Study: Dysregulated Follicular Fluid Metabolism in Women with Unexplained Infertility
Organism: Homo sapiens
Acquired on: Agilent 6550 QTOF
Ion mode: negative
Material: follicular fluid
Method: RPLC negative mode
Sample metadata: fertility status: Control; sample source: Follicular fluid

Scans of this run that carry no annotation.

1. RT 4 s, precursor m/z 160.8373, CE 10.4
"m/z","intensidad"
"116.9286","14"
"134.9102","27"
"140.9912","21"
"143.8376","20"
"160.8376","100"

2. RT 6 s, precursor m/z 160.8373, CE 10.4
"m/z","intensidad"
"120.9344","27"
"147.8892","15"
"149.9018","7"
"160.8337","100"

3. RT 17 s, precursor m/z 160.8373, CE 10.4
"m/z","intensidad"
"116.9173","22"
"118.0265","8"
"127.8737","5"
"145.8881","30"
"160.8366","100"

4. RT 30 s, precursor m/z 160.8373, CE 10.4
"m/z","intensidad"
"118.0193","19"
"142.8662","22"
"160.8386","100"

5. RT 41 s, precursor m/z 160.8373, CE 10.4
"m/z","intensidad"
"103.9157","37"
"115.8947","20"
"127.8498","73"
"130.8960","35"
"143.8546","16"
"160.8343","100"

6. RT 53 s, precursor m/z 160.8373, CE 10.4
"m/z","intensidad"
"116.9211","13"
"118.9078","20"
"142.9869","26"
"147.8748","9"
"160.8347","100"

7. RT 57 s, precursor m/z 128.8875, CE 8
"m/z","intensidad"
"128.8859","100"
"128.9316","1"
"128.9751","1"

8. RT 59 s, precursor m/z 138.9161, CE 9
"m/z","intensidad"
"109.8951","100"
"110.9009","45"

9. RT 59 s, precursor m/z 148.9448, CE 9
"m/z","intensidad"
"104.9564","100"
"105.9433","6"
"105.9561","26"
"105.9918","2"
"106.9530","88"
"107.0556","4"
"107.9256","9"
"107.9512","15"
"108.9481","5"

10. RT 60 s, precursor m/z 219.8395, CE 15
"m/z","intensidad"
"120.9500","28"
"128.8863","66"
"131.9019","18"
"132.8797","43"
"147.8848","37"
"166.8618","98"
"168.8267","68"
"168.8527","31"
"170.8441","26"
"183.8352","30"
"184.8462","18"
"185.8724","30"
"201.8242","100"
"202.8298","23"
"202.9161","33"
"203.7810","25"
"203.8233","55"
"219.8413","28"

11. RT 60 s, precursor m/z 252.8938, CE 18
"m/z","intensidad"
"104.9536","9"
"106.9527","4"
"110.9051","2"
"128.8887","3"
"130.8810","2"
"132.8817","6"
"138.9165","100"
"139.9191","19"
"140.9132","86"
"141.9160","5"
"142.9117","3"
"144.8648","11"
"146.8592","10"
"148.8599","5"
"148.9463","3"
"149.9438","2"
"201.8307","6"
"219.8400","2"

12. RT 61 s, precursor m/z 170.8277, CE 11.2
"m/z","intensidad"
"100.9284","19"
"112.9020","10"
"112.9781","20"
"127.0627","11"
"127.0918","7"
"128.8765","9"
"134.9182","4"
"136.8345","17"
"136.8594","7"
"156.8968","34"
"170.8263","100"

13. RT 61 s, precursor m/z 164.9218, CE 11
"m/z","intensidad"
"120.9333","100"
"122.9226","76"
"124.8992","38"
"132.8422","26"

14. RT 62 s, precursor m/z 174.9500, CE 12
"m/z","intensidad"
"112.9126","36"
"141.8606","100"

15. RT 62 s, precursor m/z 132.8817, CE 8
"m/z","intensidad"
"101.1661","2"
"132.8821","100"

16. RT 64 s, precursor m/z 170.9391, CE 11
"m/z","intensidad"
"112.9816","100"
"126.9348","7"
"126.9498","20"
"128.9289","10"
"128.9593","1"

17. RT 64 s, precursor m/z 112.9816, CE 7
"m/z","intensidad"
"112.9124","13"
"112.9824","100"

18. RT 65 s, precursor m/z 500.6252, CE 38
"m/z","intensidad"
"110.9763","10"
"112.9814","98"
"126.9497","28"
"150.8811","58"
"152.8564","12"
"152.8790","60"
"154.8732","12"
"154.9666","100"
"170.9393","22"
"172.9365","8"
"176.9601","19"
"204.9573","9"
"208.8411","19"
"210.8331","18"
"266.7981","8"
"268.7965","21"
"270.9292","10"
"270.9444","10"

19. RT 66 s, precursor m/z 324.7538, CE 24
"m/z","intensidad"
"112.9790","13"
"113.9210","27"
"114.9075","26"
"118.9099","16"
"126.9468","14"
"139.9167","15"
"144.9513","16"
"146.9486","20"
"146.9824","13"
"148.8372","13"
"150.8625","100"
"150.8832","98"
"152.8758","68"
"154.8891","20"
"190.2206","26"
"196.0381","20"
"208.8416","41"
"210.8288","23"

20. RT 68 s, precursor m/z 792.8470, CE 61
"m/z","intensidad"
"110.9800","5"
"112.9822","43"
"152.8813","2"
"154.9689","100"
"155.9711","2"
"156.9750","1"
"170.9209","2"
"170.9360","1"
"172.9348","1"
"196.9567","2"
"204.9635","17"
"210.8361","2"
"248.9537","16"
"266.7967","1"
"268.7750","1"
"268.7967","1"

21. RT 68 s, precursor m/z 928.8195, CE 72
"m/z","intensidad"
"110.9792","4"
"112.9819","40"
"150.8825","4"
"154.9682","100"
"155.9585","2"
"155.9762","2"
"170.9382","6"
"172.9349","2"
"176.9881","3"
"196.9513","2"
"204.9639","20"
"208.8410","2"
"237.0853","6"
"248.9549","32"
"266.7974","2"
"268.7961","3"
"270.7928","6"
"295.0449","6"

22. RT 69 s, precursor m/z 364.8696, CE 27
"m/z","intensidad"
"104.9504","5"
"110.9694","8"
"110.9806","16"
"112.9816","100"
"116.9512","4"
"126.9498","16"
"128.9275","8"
"128.9458","12"
"145.0941","3"
"154.9690","72"
"155.9679","4"
"170.9148","8"
"170.9400","25"
"172.9126","4"
"176.9660","7"
"187.0686","4"
"204.9402","6"
"237.0533","4"

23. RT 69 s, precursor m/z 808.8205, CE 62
"m/z","intensidad"
"110.9811","7"
"112.9819","56"
"126.9372","3"
"128.9462","4"
"150.8840","4"
"152.8797","4"
"154.9684","100"
"155.9727","5"
"170.9398","8"
"172.9373","3"
"204.9399","9"
"204.9618","18"
"210.8381","3"
"237.0827","12"
"248.9192","4"
"248.9565","16"
"268.7935","3"
"290.9449","5"

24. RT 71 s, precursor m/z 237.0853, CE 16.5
"m/z","intensidad"
"102.0465","1"
"106.9619","3"
"106.9750","2"
"135.9966","1"
"152.0017","1"
"170.9123","1"
"178.0426","1"
"193.0194","1"
"193.0607","3"
"195.0576","1"
"207.0692","1"
"221.0565","1"
"235.0593","1"
"237.0854","100"

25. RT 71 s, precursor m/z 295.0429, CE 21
"m/z","intensidad"
"106.9772","2"
"237.0853","100"
"238.0871","10"
"239.0848","4"

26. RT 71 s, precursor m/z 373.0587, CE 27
"m/z","intensidad"
"112.9817","26"
"113.9825","2"
"150.0121","4"
"172.0013","4"
"178.0101","2"
"201.0118","2"
"219.0728","3"
"235.0701","4"
"237.0841","100"
"238.0896","15"
"239.0384","3"
"239.0621","2"
"239.0833","6"
"257.0513","31"
"258.0494","4"
"259.0667","73"
"260.0724","11"
"261.0644","3"

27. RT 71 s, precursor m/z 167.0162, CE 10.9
"m/z","intensidad"
"124.0117","82"
"124.9185","6"
"124.9303","4"
"125.0043","4"
"132.8633","4"
"167.0151","100"

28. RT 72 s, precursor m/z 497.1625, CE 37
"m/z","intensidad"
"112.9812","1"
"174.9618","2"
"237.0856","100"
"238.0880","9"
"239.0809","3"
"268.9458","1"

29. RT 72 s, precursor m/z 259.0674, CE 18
"m/z","intensidad"
"102.9414","12"
"106.9763","11"
"116.1385","13"
"116.9595","14"
"129.0501","16"
"136.0038","42"
"150.0190","23"
"152.0359","10"
"157.9843","17"
"171.9992","55"
"177.0280","26"
"217.0607","13"
"219.0736","29"
"229.0226","9"
"235.0686","47"
"255.0356","13"
"257.0519","100"
"259.0638","59"

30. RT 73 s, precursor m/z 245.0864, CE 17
"m/z","intensidad"
"110.9791","22"
"112.9815","100"
"116.0331","3"
"116.0456","4"
"142.0598","2"
"154.9685","52"
"203.0776","6"

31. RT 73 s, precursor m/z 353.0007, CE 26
"m/z","intensidad"
"112.9827","2"
"139.0619","1"
"170.0449","2"
"207.0788","2"
"237.0846","100"
"238.0853","9"
"239.0836","6"
"240.0439","1"
"240.0838","1"
"274.9450","1"
"278.0366","1"
"295.0429","4"
"297.0384","2"
"299.0481","2"

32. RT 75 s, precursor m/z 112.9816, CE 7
"m/z","intensidad"
"112.9832","100"
"113.0222","36"

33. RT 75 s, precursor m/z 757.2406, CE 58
"m/z","intensidad"
"237.0856","100"
"238.0882","8"
"239.0824","4"

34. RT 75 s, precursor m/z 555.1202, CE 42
"m/z","intensidad"
"237.0853","100"
"238.0866","7"
"239.0818","6"
"295.0449","4"
"297.0423","1"

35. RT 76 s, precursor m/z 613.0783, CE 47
"m/z","intensidad"
"237.0859","100"
"238.0869","8"
"239.0816","4"
"295.0438","5"

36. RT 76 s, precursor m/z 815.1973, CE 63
"m/z","intensidad"
"237.0844","100"
"238.0883","12"
"239.0821","5"
"295.0424","4"

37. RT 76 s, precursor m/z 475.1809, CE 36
"m/z","intensidad"
"106.9799","1"
"131.0004","1"
"178.8840","1"
"193.0612","1"
"224.9512","1"
"224.9825","2"
"225.9859","1"
"237.0849","100"
"237.1337","1"
"238.0448","2"
"238.0903","12"
"239.0672","1"
"239.0821","4"
"240.0850","2"
"245.0869","1"
"297.0273","1"

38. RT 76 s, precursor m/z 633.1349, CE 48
"m/z","intensidad"
"112.9813","53"
"126.9466","5"
"154.9659","8"
"170.9258","5"
"172.0021","7"
"214.8319","5"
"235.0676","5"
"237.0385","9"
"237.0852","89"
"238.0881","13"
"239.0827","5"
"257.0486","23"
"259.0637","100"
"260.0532","14"
"260.0738","19"
"261.0318","5"
"261.0544","7"
"268.9416","7"

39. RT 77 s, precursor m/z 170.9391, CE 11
"m/z","intensidad"
"106.9619","12"
"112.9793","100"
"115.0947","3"
"126.9364","18"
"131.0783","73"
"134.8629","3"
"155.9171","15"

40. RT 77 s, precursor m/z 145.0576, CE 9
"m/z","intensidad"
"109.0223","35"
"110.0417","19"
"127.0511","51"
"128.0444","36"
"145.0561","100"

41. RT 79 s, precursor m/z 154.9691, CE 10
"m/z","intensidad"
"112.9819","100"

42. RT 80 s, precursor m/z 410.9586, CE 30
"m/z","intensidad"
"106.9765","3"
"126.9311","1"
"150.8789","2"
"152.8814","2"
"154.9123","1"
"170.9401","2"
"176.8953","2"
"226.0494","1"
"237.0856","100"
"238.0857","12"
"239.0759","4"
"239.0904","2"
"295.0468","5"

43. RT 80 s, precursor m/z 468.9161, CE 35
"m/z","intensidad"
"112.9821","2"
"117.8378","1"
"136.0743","1"
"150.8588","1"
"150.8830","5"
"152.8783","4"
"154.9653","1"
"208.8417","2"
"212.9525","1"
"236.8462","2"
"237.0855","100"
"238.0860","12"
"239.0883","3"
"243.0686","1"
"294.9988","1"
"295.0424","11"
"297.0059","2"
"297.0431","3"

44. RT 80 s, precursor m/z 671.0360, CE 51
"m/z","intensidad"
"112.9722","2"
"120.0248","2"
"150.8791","1"
"176.8958","2"
"225.9501","1"
"234.8541","2"
"236.8508","4"
"237.0849","100"
"238.0883","11"
"238.8474","1"
"239.0845","2"
"273.9381","1"
"295.0423","15"
"297.0396","5"

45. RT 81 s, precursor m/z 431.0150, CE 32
"m/z","intensidad"
"108.9743","6"
"112.9814","53"
"121.0158","7"
"126.9508","17"
"128.9356","7"
"145.0564","6"
"170.9389","27"
"196.0071","5"
"222.9932","7"
"237.0841","100"
"238.0865","8"
"239.0838","6"
"245.0870","11"
"259.0672","10"
"261.0376","6"
"268.9497","6"
"394.9437","9"
"394.9829","9"

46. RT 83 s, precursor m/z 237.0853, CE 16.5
"m/z","intensidad"
"106.9739","4"
"108.9735","1"
"165.0413","1"
"178.8876","1"
"193.0055","1"
"193.0608","1"
"207.0623","2"
"235.0276","2"
"235.0686","2"
"237.0859","100"

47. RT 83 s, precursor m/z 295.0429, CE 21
"m/z","intensidad"
"237.0853","100"
"238.0480","2"
"238.0867","9"
"239.0503","1"
"239.0813","3"

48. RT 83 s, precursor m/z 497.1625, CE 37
"m/z","intensidad"
"237.0854","100"
"238.0898","8"
"239.0588","2"
"239.0821","5"

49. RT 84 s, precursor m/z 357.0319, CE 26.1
"m/z","intensidad"
"101.0081","5"
"112.9707","4"
"112.9819","24"
"170.9305","5"
"176.8955","5"
"189.9393","3"
"193.0405","11"
"200.9715","4"
"203.0450","3"
"206.9686","5"
"228.9645","3"
"237.0842","100"
"238.0828","12"
"239.0437","5"
"239.0777","12"
"244.9803","4"
"245.0874","12"
"283.9903","4"

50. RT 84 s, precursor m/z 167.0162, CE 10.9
"m/z","intensidad"
"107.0051","11"
"108.0166","60"
"124.0122","46"
"125.0069","33"
"167.0175","100"

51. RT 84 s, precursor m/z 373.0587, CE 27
"m/z","intensidad"
"112.9824","36"
"118.9225","9"
"118.9328","9"
"132.9870","10"
"150.0196","7"
"171.9976","9"
"182.0129","8"
"219.0753","10"
"235.0366","8"
"237.0424","7"
"237.0836","100"
"240.9842","9"
"257.0491","28"
"259.0664","70"
"260.0712","10"
"260.8596","8"
"260.9997","9"
"268.9959","7"

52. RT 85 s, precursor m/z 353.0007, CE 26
"m/z","intensidad"
"111.0426","2"
"112.9842","2"
"128.9890","2"
"158.8645","1"
"176.8746","1"
"176.8913","5"
"178.8876","1"
"181.0029","2"
"203.0402","1"
"237.0846","100"
"238.0592","3"
"238.0895","8"
"239.0836","4"
"268.9694","2"
"287.0105","2"
"295.0392","4"
"297.0463","1"
"336.9068","2"

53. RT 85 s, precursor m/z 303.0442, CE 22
"m/z","intensidad"
"116.0312","99"
"117.0263","7"
"117.0481","6"
"142.0556","12"
"159.0887","7"
"190.9216","6"
"196.8822","6"
"201.0965","18"
"203.0768","82"
"204.0789","11"
"210.9251","6"
"237.0840","63"
"238.0893","10"
"245.0865","100"
"246.0852","14"
"248.0943","9"
"257.0407","8"
"267.0637","6"

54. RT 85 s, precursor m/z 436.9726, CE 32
"m/z","intensidad"
"106.9775","3"
"112.9827","4"
"148.9657","2"
"170.8766","2"
"176.8950","6"
"178.8906","4"
"184.9082","2"
"224.9933","2"
"237.0853","100"
"238.0895","9"
"239.0814","3"
"245.0782","1"
"260.8354","3"
"260.8710","2"
"295.0461","2"
"296.0337","2"
"311.0650","2"
"379.0063","3"

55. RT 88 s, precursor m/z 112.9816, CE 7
"m/z","intensidad"
"112.9799","100"
"113.0191","24"

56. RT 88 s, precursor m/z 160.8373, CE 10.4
"m/z","intensidad"
"103.0197","62"
"103.0465","100"
"116.8978","8"
"124.0118","70"

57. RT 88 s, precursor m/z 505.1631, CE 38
"m/z","intensidad"
"106.9752","3"
"114.0519","2"
"116.0306","11"
"131.0196","2"
"176.8915","2"
"203.0452","2"
"203.0746","9"
"204.0648","3"
"204.0838","3"
"235.0678","2"
"237.0845","100"
"238.0870","7"
"239.0763","4"
"245.0867","10"
"260.8370","2"
"260.8706","4"
"267.0692","2"
"310.9555","2"

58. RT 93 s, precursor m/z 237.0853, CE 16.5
"m/z","intensidad"
"106.9794","5"
"107.9758","1"
"108.9735","2"
"138.9934","2"
"163.0183","2"
"170.8623","1"
"193.0640","1"
"207.0732","4"
"209.0629","1"
"218.9804","1"
"237.0843","100"

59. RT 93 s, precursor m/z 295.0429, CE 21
"m/z","intensidad"
"106.9713","1"
"112.9830","1"
"118.0488","1"
"118.9380","1"
"170.8582","1"
"237.0848","100"
"238.0590","2"
"238.0886","14"
"239.0815","6"
"260.8686","1"
"295.0442","1"

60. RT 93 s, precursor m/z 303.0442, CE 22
"m/z","intensidad"
"112.9755","7"
"116.0325","41"
"121.0073","5"
"130.0458","5"
"142.0455","5"
"142.0565","6"
"159.0835","8"
"178.8783","5"
"186.0507","4"
"201.0871","8"
"201.1019","8"
"203.0772","100"
"204.0732","4"
"237.0476","5"
"237.0868","11"
"245.0812","50"
"246.0915","17"
"270.8207","4"
